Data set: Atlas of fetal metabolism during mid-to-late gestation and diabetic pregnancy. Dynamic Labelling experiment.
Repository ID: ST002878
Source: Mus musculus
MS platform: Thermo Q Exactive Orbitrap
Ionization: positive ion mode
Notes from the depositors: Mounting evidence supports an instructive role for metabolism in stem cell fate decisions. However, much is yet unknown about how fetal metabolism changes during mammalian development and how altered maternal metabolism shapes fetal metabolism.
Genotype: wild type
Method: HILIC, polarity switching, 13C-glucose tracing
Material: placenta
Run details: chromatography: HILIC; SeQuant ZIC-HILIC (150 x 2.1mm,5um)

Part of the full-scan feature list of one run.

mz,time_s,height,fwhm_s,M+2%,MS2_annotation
123.0804,113,1.3e5,19,-,
277.2157,113,1.1e5,13,-,
496.3386,116,1.6e7,13,-,LPC 16:0; C24H50NO7P [M+H]+
520.3388,116,1.5e6,10,-,
172.1329,116,1.4e6,13,-,
400.3413,116,9.9e5,10,-,
372.3099,116,9.1e5,10,-,
212.1640,116,8.0e5,13,-,
109.1013,116,6.0e5,22,-,
155.1064,116,5.9e5,13,-,
518.3206,116,5.5e5,13,-,
245.1854,116,5.0e5,10,-,
226.1797,116,4.5e5,13,-,
173.1169,116,2.5e5,13,-,
345.2051,116,2.1e5,10,-,
95.0858,116,1.6e5,22,-,
224.1640,119,7.6e5,10,-,
347.2208,119,4.4e5,10,-,
207.1376,119,3.3e5,10,-,
234.1331,119,1.9e5,13,-,
135.1014,119,1.5e5,9,-,
164.0736,119,1.2e5,16,-,
201.1594,122,2.0e7,10,-,
184.1329,122,1.2e7,10,-,
156.1381,122,2.2e6,10,-,
138.1275,122,1.9e6,10,-,
203.1387,122,1.8e6,13,-,
121.1012,122,9.3e5,13,-,
139.1115,122,8.7e5,13,-,
166.1224,122,8.0e5,10,-,
192.1591,122,6.3e5,10,-,
217.1541,122,4.5e5,13,-,
167.1064,122,3.0e5,13,-,
231.1698,122,2.7e5,13,-,
120.0808,122,2.6e5,13,-,
149.0959,122,2.6e5,13,-,
142.1224,122,2.6e5,13,-,
158.1173,122,2.4e5,13,-,
237.1227,122,2.2e5,13,-,
229.1541,122,1.9e5,10,-,
